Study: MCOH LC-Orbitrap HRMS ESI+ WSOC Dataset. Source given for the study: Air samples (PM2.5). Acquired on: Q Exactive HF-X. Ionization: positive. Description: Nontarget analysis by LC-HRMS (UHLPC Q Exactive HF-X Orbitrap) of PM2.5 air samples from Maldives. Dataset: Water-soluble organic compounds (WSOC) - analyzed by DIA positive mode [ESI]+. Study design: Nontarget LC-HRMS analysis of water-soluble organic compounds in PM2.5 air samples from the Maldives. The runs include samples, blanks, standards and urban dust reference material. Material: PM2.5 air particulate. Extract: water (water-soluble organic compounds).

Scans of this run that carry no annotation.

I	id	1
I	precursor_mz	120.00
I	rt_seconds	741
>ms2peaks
118.086,408
108.082,147
107.087,110
105.071,397
105.046,217
103.056,123
100.079,178
98.987,807
95.090,151
95.053,393
93.074,208
91.059,999
81.077,490
79.059,700
69.070,178
69.033,113
67.054,561
65.039,430
62.929,126
60.045,649
59.073,481
58.065,621
55.054,539
55.018,105
53.039,337
53.002,160
51.023,281
50.015,226
END

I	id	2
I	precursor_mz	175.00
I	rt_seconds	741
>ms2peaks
133.101,160
131.085,169
125.107,161
121.101,202
119.085,327
117.070,166
115.054,264
109.101,166
107.087,315
105.071,429
100.115,239
95.090,286
95.053,353
93.074,363
91.059,611
89.077,403
83.093,707
81.077,375
79.059,323
77.041,162
72.044,999
69.070,202
67.054,276
65.039,401
63.023,196
55.054,676
53.039,218
51.023,207
END

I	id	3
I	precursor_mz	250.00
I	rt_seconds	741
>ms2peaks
244.092,409
200.066,262
133.101,296
128.062,347
123.080,347
121.101,313
119.085,346
115.054,569
113.034,403
109.101,416
107.087,428
105.071,373
105.046,253
97.068,250
95.090,369
95.053,508
93.074,360
91.059,999
81.077,409
79.059,496
77.041,343
71.049,257
69.992,360
67.054,361
65.039,535
59.061,795
55.054,349
53.039,374
END

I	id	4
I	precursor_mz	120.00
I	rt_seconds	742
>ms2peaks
118.086,383
115.054,124
108.082,150
105.071,420
105.046,236
103.056,139
100.079,201
98.987,771
96.049,100
95.090,135
95.053,368
93.074,214
91.059,999
81.077,539
79.059,721
69.070,191
67.054,603
65.039,420
62.929,115
60.045,636
59.073,477
58.065,599
55.054,509
55.018,130
53.039,323
53.002,131
51.023,281
50.015,220
END

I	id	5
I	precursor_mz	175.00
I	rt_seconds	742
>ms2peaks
163.039,169
133.101,173
131.085,169
121.101,235
119.085,324
115.054,273
109.101,178
107.087,340
105.071,450
100.115,224
95.090,286
95.053,314
93.074,362
91.059,585
89.077,410
83.093,742
81.077,422
79.059,363
77.041,184
72.044,999
69.070,214
67.054,290
65.039,412
63.023,231
62.929,167
55.054,706
53.039,250
51.023,280
END

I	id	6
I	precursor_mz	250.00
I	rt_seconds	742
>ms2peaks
244.092,363
133.101,301
128.062,361
123.080,369
121.101,352
119.085,342
115.054,587
113.034,460
109.101,406
109.065,265
107.087,448
105.071,375
105.046,263
97.068,281
95.090,441
95.053,537
93.074,392
91.059,999
81.077,418
79.059,500
77.041,319
71.049,282
69.992,312
67.054,379
65.039,551
59.061,977
55.054,364
53.039,349
END

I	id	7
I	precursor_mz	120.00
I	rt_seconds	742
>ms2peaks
118.086,387
115.054,120
108.082,158
105.071,450
105.046,253
103.056,132
100.079,219
98.987,779
95.090,170
95.053,377
93.074,227
91.059,999
81.077,550
79.059,788
69.070,189
67.054,636
65.039,477
62.929,162
60.045,696
59.073,484
58.065,664
58.029,116
55.054,592
55.018,115
53.039,311
53.002,128
51.023,335
50.015,259
END

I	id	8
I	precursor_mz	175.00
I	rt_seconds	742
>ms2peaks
133.101,185
121.101,295
119.085,359
117.070,176
115.054,299
109.065,186
107.087,386
105.071,475
105.046,188
100.115,240
95.090,346
95.053,356
93.074,389
91.059,653
89.077,398
83.093,767
81.077,454
79.059,381
77.041,236
72.044,999
69.070,251
67.054,299
65.039,474
63.023,226
62.929,177
55.054,727
53.039,266
51.023,281
END

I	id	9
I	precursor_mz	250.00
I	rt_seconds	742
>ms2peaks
244.092,391
133.101,275
128.062,338
123.080,324
121.101,360
119.085,368
115.054,548
113.034,416
109.101,390
109.065,257
107.087,439
105.071,362
97.068,302
95.090,416
95.053,518
93.074,383
91.059,999
81.077,455
79.059,527
77.041,335
71.049,290
69.992,335
69.070,253
67.054,377
65.039,516
59.061,852
55.054,375
53.039,380
END

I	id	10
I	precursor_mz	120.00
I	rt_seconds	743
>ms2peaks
118.086,379
108.082,112
106.066,128
105.071,461
105.046,255
103.056,159
100.079,188
98.987,749
95.090,150
95.053,378
93.074,220
91.059,999
81.077,496
79.059,771
77.041,125
69.070,200
67.054,592
65.039,464
63.023,109
60.045,695
59.073,463
58.065,608
55.054,536
55.018,122
53.039,367
53.002,148
51.023,293
50.015,262
END

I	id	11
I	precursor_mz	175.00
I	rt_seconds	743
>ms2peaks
133.101,198
131.085,181
121.101,379
119.085,364
115.054,292
109.101,234
109.065,207
107.087,403
105.071,485
105.046,194
100.115,266
95.090,374
95.053,396
93.074,447
91.059,678
89.077,399
83.093,854
81.077,481
79.059,371
77.041,202
72.044,999
69.070,253
67.054,354
65.039,445
63.023,226
55.054,736
53.039,275
51.023,278
END

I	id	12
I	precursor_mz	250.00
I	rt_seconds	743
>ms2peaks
244.092,371
200.066,271
133.101,286
128.062,319
123.080,328
121.101,363
119.085,362
115.054,543
113.034,387
109.101,354
107.087,430
105.071,387
99.047,242
97.068,272
95.090,428
95.053,535
93.074,372
91.059,999
81.077,451
79.059,501
77.041,330
71.049,260
69.992,318
67.054,398
65.039,539
59.061,897
55.054,353
53.039,361
END

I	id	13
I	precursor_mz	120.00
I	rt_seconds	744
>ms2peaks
118.086,381
115.054,122
108.082,109
106.066,141
105.071,502
105.046,249
103.056,169
100.079,204
98.987,799
95.090,143
95.053,422
93.074,228
91.059,999
81.077,477
79.059,775
77.041,126
69.070,182
67.054,597
65.039,435
60.045,656
59.073,425
58.065,588
55.054,502
55.018,110
53.039,300
53.002,130
51.023,286
50.015,243
END

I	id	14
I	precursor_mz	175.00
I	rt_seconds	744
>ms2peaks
138.993,246
133.101,194
121.101,484
119.085,359
115.054,302
109.101,241
109.065,234
107.087,425
105.071,518
105.046,197
100.115,290
95.090,382
95.053,415
93.074,469
91.059,677
89.077,428
83.093,814
81.077,499
79.059,388
77.041,211
72.044,999
69.070,288
67.054,327
65.039,454
63.023,192
55.054,686
53.039,255
51.023,289
END

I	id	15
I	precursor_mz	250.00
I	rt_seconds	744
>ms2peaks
244.092,349
133.101,261
128.062,347
123.080,302
121.101,384
119.085,359
115.054,561
113.034,364
109.101,363
109.065,240
107.087,425
105.071,362
105.046,265
97.068,250
95.090,457
95.053,559
93.074,379
91.059,999
81.077,433
79.059,529
77.041,325
71.049,256
69.992,300
67.054,378
65.039,534
59.061,808
55.054,394
53.039,371
END

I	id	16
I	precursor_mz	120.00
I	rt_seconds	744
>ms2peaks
118.086,346
108.082,120
106.066,156
105.071,498
105.046,275
103.056,153
100.079,240
98.987,784
95.090,146
95.053,417
93.074,246
91.059,999
81.077,535
79.059,818
77.041,144
69.070,177
67.054,561
65.039,437
63.023,123
60.045,719
59.073,423
58.065,586
55.054,553
55.018,120
53.039,366
53.002,158
51.023,345
50.015,310
END

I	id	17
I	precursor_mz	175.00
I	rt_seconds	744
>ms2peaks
133.101,209
131.085,195
121.101,503
119.085,371
115.054,327
109.101,255
109.065,259
107.087,477
105.071,541
105.046,196
100.115,268
95.090,442
95.053,409
93.074,519
91.059,745
89.077,416
83.093,810
81.077,475
79.059,426
77.041,241
72.044,999
69.070,270
67.054,359
65.039,479
63.023,215
55.054,796
53.039,270
51.023,290
END

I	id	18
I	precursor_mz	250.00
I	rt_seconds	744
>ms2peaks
244.092,351
133.101,251
128.062,325
123.080,305
121.101,432
119.085,381
115.054,565
113.034,382
109.101,375
107.087,446
105.071,350
105.046,262
97.068,245
95.090,490
95.053,515
93.074,391
91.059,999
81.077,421
79.059,533
77.041,348
71.049,270
69.992,313
69.070,250
67.054,376
65.039,554
59.061,980
55.054,376
53.039,358
END

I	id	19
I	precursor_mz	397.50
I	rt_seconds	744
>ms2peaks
177.112,62
133.086,100
91.059,58
89.066,109
79.059,45
59.061,999
END

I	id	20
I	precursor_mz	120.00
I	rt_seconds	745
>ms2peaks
118.086,327
106.066,173
105.071,461
105.046,268
103.056,170
100.079,242
98.987,764
95.090,148
95.053,405
93.074,225
91.059,999
81.077,473
79.059,771
77.041,103
69.070,167
69.033,103
67.054,553
65.039,416
60.045,665
59.073,406
58.065,515
58.029,117
55.054,498
55.018,121
53.039,303
53.002,132
51.023,262
50.015,206
END

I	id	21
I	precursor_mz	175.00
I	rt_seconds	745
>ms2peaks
133.101,257
121.101,552
119.085,467
115.054,380
109.101,280
109.065,272
107.087,500
105.071,640
105.046,234
100.115,315
95.090,433
95.053,471
93.074,586
91.059,874
89.077,431
83.093,969
81.077,525
79.059,543
77.041,293
72.044,999
69.070,346
67.054,388
65.039,578
63.023,257
57.070,243
55.054,908
53.039,319
51.023,366
END

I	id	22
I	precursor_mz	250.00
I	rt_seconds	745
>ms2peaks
244.092,352
133.101,256
128.062,315
123.080,303
121.101,440
119.085,369
115.054,526
113.034,351
109.101,319
107.087,451
105.071,362
105.046,280
97.068,247
95.090,481
95.053,534
93.074,371
91.059,999
89.066,326
81.077,449
79.059,515
77.041,340
71.049,282
69.992,317
67.054,364
65.039,531
59.061,915
55.054,401
53.039,399
END

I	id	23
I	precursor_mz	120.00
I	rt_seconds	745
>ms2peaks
118.086,371
106.066,166
105.071,500
105.046,246
103.056,179
100.079,190
98.987,745
95.090,151
95.053,410
93.074,248
91.059,999
81.077,470
79.059,786
77.041,116
69.070,176
67.054,605
65.039,431
62.929,135
60.045,612
59.073,512
58.065,657
58.029,102
55.054,557
55.018,113
53.039,334
53.002,161
51.023,325
50.015,274
END

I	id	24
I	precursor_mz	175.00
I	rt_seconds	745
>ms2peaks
133.101,239
121.101,561
119.085,423
115.054,386
109.101,275
109.065,269
107.087,536
105.071,621
105.046,255
100.115,324
95.090,457
95.053,481
93.074,649
91.059,939
89.077,439
83.093,899
81.077,563
79.059,559
77.041,301
72.044,999
69.070,375
67.054,404
65.039,579
63.023,234
57.070,312
55.054,879
53.039,332
51.023,336
END

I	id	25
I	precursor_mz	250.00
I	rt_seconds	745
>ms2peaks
244.092,366
200.066,249
128.062,335
123.080,326
121.101,398
119.085,340
115.054,498
113.034,394
109.101,307
107.087,366
105.071,382
95.090,437
95.053,548
93.074,383
91.059,999
89.066,317
81.077,427
79.059,533
77.041,376
71.049,276
69.992,331
69.070,244
67.054,355
65.039,540
59.061,842
57.070,251
55.054,404
53.039,355
END

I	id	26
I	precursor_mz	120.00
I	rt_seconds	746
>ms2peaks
118.086,356
106.066,192
105.071,476
105.046,272
103.056,166
100.079,236
98.987,724
95.090,164
95.053,434
93.074,232
91.059,999
81.077,462
79.059,794
77.041,140
69.070,157
67.054,589
65.039,424
63.023,112
60.045,677
59.073,399
58.065,573
58.029,138
55.054,545
55.018,130
53.039,349
53.002,129
51.023,343
50.015,322
END

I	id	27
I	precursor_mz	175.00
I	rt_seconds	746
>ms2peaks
138.993,236
133.101,245
121.101,563
119.085,473
115.054,387
109.101,244
109.065,263
107.087,586
105.071,646
105.046,250
100.115,312
95.090,512
95.053,493
93.074,644
91.059,952
89.077,407
83.093,897
81.077,592
79.059,548
77.041,296
72.044,999
69.070,346
67.054,434
65.039,638
57.070,341
55.054,899
53.039,357
51.023,411
END

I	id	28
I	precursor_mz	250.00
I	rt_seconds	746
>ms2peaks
244.092,359
133.101,263
128.062,313
123.080,365
121.101,384
119.085,352
115.054,515
113.034,358
109.101,315
107.087,415
105.071,364
105.046,252
95.090,435
95.053,522
93.074,343
91.059,999
89.066,349
81.077,401
79.059,515
77.041,303
71.049,239
69.992,290
67.054,334
65.039,475
59.061,856
57.070,247
55.054,390
53.039,330
END

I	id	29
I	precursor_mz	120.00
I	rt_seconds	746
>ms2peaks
118.086,357
115.054,106
106.066,195
105.071,497
105.046,258
103.056,179
100.079,217
98.987,788
95.090,191
95.053,473
93.074,240
91.059,999
81.077,442
79.059,810
77.041,125
69.070,155
67.054,621
65.039,440
63.023,122
60.045,639
59.073,454
58.065,588
55.054,543
55.018,129
53.039,315
53.002,112
51.023,276
50.015,259
END

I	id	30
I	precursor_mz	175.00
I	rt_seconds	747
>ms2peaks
154.122,369
138.993,316
133.101,250
121.101,471
119.085,468
115.054,373
109.065,258
107.087,519
105.071,654
100.115,345
95.090,527
95.053,500
93.074,628
91.059,930
89.077,397
83.093,999
81.077,572
79.059,550
77.041,289
72.044,922
69.070,332
67.054,419
65.039,588
62.929,272
57.070,306
55.054,881
53.039,376
51.023,331
END

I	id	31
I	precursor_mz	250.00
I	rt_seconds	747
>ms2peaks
244.092,378
200.066,261
133.101,265
128.062,300
123.080,407
121.101,399
119.085,346
115.054,517
113.034,399
109.101,310
107.087,477
105.071,386
105.046,267
95.090,384
95.053,534
93.074,381
91.059,999
89.066,362
81.077,446
79.059,526
77.041,342
71.049,284
69.992,310
67.054,389
65.039,525
59.061,945
55.054,403
53.039,368
END

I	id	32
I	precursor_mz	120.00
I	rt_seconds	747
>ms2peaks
118.086,360
106.066,191
105.071,526
105.046,252
103.056,159
100.079,240
98.987,774
95.090,189
95.053,483
93.074,273
91.059,999
81.077,420
79.059,803
77.041,129
69.070,153
67.054,639
65.039,480
63.023,120
62.929,155
60.045,745
59.073,443
58.065,597
55.054,571
55.018,134
53.039,363
53.002,127
51.023,342
50.015,240
END

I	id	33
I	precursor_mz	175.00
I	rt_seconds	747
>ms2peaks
154.122,924
133.101,267
131.085,257
121.101,398
119.085,427
115.054,358
109.101,265
107.087,521
105.071,592
105.035,266
100.115,317
95.090,636
95.053,473
93.074,615
91.059,891
89.077,375
83.093,922
81.077,547
79.059,493
77.041,285
72.044,999
69.070,318
67.054,437
65.039,532
57.070,258
55.054,822
53.039,347
51.023,395
END

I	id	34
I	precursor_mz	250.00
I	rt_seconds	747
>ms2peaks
244.092,363
151.112,345
133.101,299
128.062,350
123.080,392
121.101,361
119.085,342
115.054,521
113.034,374
109.101,295
107.087,480
105.071,345
105.046,241
95.090,396
95.053,546
93.074,363
91.059,999
89.066,270
81.077,437
79.059,548
77.041,325
71.049,263
69.992,306
67.054,330
65.039,489
59.061,796
55.054,390
53.039,369
END

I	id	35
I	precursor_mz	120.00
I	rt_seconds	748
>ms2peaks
118.086,421
115.054,108
106.066,177
105.071,492
105.046,237
103.056,139
100.079,179
98.987,751
95.090,177
95.053,454
93.074,249
91.059,999
81.077,386
79.059,719
77.041,130
69.070,149
67.054,592
65.039,411
62.929,143
60.045,599
59.073,488
58.065,628
55.054,539
55.018,110
53.039,317
53.002,141
51.023,278
50.015,235
END

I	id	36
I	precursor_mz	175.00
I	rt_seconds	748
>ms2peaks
154.122,999
133.101,134
131.085,181
121.101,242
119.085,240
115.054,215
109.101,141
109.065,147
107.087,308
105.071,335
105.035,133
100.115,153
95.090,532
95.053,260
93.074,339
91.059,499
89.077,197
83.093,443
81.077,267
79.059,259
77.041,156
72.044,468
69.070,175
67.054,226
65.039,323
55.054,432
53.039,181
51.023,194
END

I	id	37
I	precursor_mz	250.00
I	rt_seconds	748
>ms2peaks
244.092,348
151.112,735
133.101,331
128.062,306
123.080,441
121.101,405
119.085,343
115.054,511
113.034,419
109.101,360
107.087,533
105.071,383
105.046,272
95.090,469
95.053,567
93.074,397
91.059,999
89.066,260
81.077,441
79.059,525
77.041,348
71.049,305
69.992,303
67.054,344
65.039,529
59.061,915
55.054,426
53.039,431
END

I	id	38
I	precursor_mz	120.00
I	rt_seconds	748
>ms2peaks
118.086,354
106.066,158
105.071,474
105.046,256
103.056,125
100.079,204
98.987,720
95.090,178
95.053,428
93.074,209
91.059,999
81.077,378
79.059,679
77.041,114
69.070,149
67.054,566
65.039,470
63.023,95
62.929,91
60.045,692
59.073,430
58.065,549
55.054,546
55.018,115
53.039,332
53.002,136
51.023,304
50.015,218
END

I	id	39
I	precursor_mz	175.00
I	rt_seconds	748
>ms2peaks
155.126,107
154.122,999
138.993,155
131.085,174
121.101,174
119.085,189
115.054,162
109.101,119
107.087,228
105.071,275
100.115,138
95.090,509
95.053,219
93.074,254
91.059,389
89.077,134
83.093,359
81.077,213
79.059,216
77.041,128
72.044,353
69.070,140
67.054,208
65.039,241
59.049,125
55.054,350
53.039,146
51.023,176
END

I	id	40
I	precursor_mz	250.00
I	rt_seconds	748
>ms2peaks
244.092,316
151.112,999
133.101,274
128.062,290
123.080,365
121.101,368
119.085,315
115.054,442
113.034,319
109.101,295
107.087,493
105.071,334
95.090,402
95.053,490
93.074,337
91.059,944
83.093,238
81.077,410
79.059,460
77.041,333
71.049,258
69.992,276
69.070,242
67.054,307
65.039,486
59.061,837
55.054,357
53.039,335
END

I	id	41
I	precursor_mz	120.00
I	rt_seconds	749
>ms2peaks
118.086,328
115.054,120
106.066,146
105.071,464
105.046,253
103.056,129
100.079,189
98.987,722
95.090,157
95.053,407
93.074,242
91.059,999
81.077,385
79.059,735
77.041,119
69.070,142
69.033,113
67.054,576
65.039,431
60.045,619
59.073,431
58.065,589
55.054,511
55.018,114
53.039,322
53.002,130
51.023,315
50.015,251
END

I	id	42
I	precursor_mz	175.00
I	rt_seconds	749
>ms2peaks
155.126,115
154.122,999
131.085,167
121.101,150
119.085,175
115.054,151
109.101,96
109.065,96
107.087,211
105.071,220
100.115,103
95.090,448
95.053,200
93.074,235
91.059,372
89.077,108
83.093,293
81.077,189
79.059,183
77.041,111
72.044,298
69.070,120
67.054,200
65.039,216
59.049,118
55.054,289
53.039,127
51.023,153
END

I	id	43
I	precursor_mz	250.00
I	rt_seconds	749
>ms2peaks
244.092,272
191.143,194
151.112,999
133.101,232
128.062,230
123.080,288
121.101,325
119.085,277
115.054,395
113.034,276
109.101,266
107.087,418
105.071,276
97.068,207
95.090,339
95.053,434
93.074,296
91.059,791
81.077,353
79.059,427
77.041,268
71.049,212
69.992,230
67.054,269
65.039,401
59.061,650
55.054,311
53.039,297
END

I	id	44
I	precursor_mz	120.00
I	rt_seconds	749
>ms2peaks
118.086,334
115.054,107
106.066,115
105.071,409
105.046,230
103.056,121
100.079,226
98.987,727
95.090,152
95.053,382
93.074,223
91.059,999
81.077,392
79.059,656
69.070,143
67.054,568
65.039,431
62.929,108
60.045,606
59.073,360
58.065,526
58.029,107
55.054,471
55.018,105
53.039,270
53.002,117
51.023,248
50.015,210
END

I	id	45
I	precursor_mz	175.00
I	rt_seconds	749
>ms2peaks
161.107,101
154.122,999
133.101,106
131.085,174
121.101,145
119.085,183
115.054,143
109.101,102
109.065,112
107.087,215
105.071,214
95.090,466
95.053,221
93.074,221
91.059,392
89.077,118
83.093,290
81.077,196
79.059,182
77.041,113
72.044,306
69.070,129
67.054,184
65.039,239
59.049,119
55.054,287
53.039,132
51.023,139
END

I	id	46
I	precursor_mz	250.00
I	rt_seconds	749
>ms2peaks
244.093,251
191.143,204
151.112,999
133.101,254
128.062,230
123.080,293
121.101,309
119.085,257
115.054,385
113.034,288
109.101,240
109.065,205
107.087,420
105.071,266
95.090,318
95.053,416
93.074,283
91.059,780
81.077,315
79.059,367
77.041,261
71.049,216
69.992,232
67.054,239
65.039,394
59.061,615
55.054,263
53.039,266
END

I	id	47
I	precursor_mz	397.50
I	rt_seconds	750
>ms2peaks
316.211,162
216.123,233
176.092,89
99.047,54
91.059,65
79.059,51
67.054,42
59.061,999
55.018,67
END

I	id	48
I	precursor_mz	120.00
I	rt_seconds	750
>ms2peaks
118.086,390
106.066,104
105.071,413
105.046,223
103.056,121
100.079,176
98.987,782
95.090,150
95.053,437
93.074,250
91.059,999
81.077,400
79.059,662
77.041,102
69.070,148
69.033,101
67.054,599
65.039,420
62.929,122
60.045,591
59.073,452
58.065,557
55.054,539
55.018,103
53.039,300
53.002,112
51.023,252
50.015,216
END

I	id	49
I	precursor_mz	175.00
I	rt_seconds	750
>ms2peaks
161.107,130
154.122,999
133.101,113
131.085,191
121.101,152
119.085,228
117.070,119
115.054,167
109.101,113
109.065,147
107.087,241
105.071,239
95.090,495
95.053,222
93.074,257
91.059,501
89.077,121
83.093,333
81.077,229
79.059,212
72.044,288
69.070,151
67.054,211
65.039,295
59.049,114
55.054,339
53.039,138
51.023,166
END

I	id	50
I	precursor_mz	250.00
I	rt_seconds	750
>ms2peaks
244.092,313
191.143,232
151.111,962
133.101,267
128.062,273
123.080,365
121.101,337
119.085,330
115.054,454
113.034,343
109.101,270
109.065,259
107.087,447
105.071,314
95.090,383
95.053,495
93.074,345
91.059,999
81.077,374
79.059,438
77.041,352
71.049,256
69.992,243
67.054,302
65.039,492
59.061,790
55.054,343
53.039,382
END

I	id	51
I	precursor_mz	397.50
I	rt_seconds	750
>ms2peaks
316.211,213
216.123,327
176.092,118
115.075,40
99.047,67
91.059,62
79.059,52
67.054,41
59.061,999
55.018,75
END
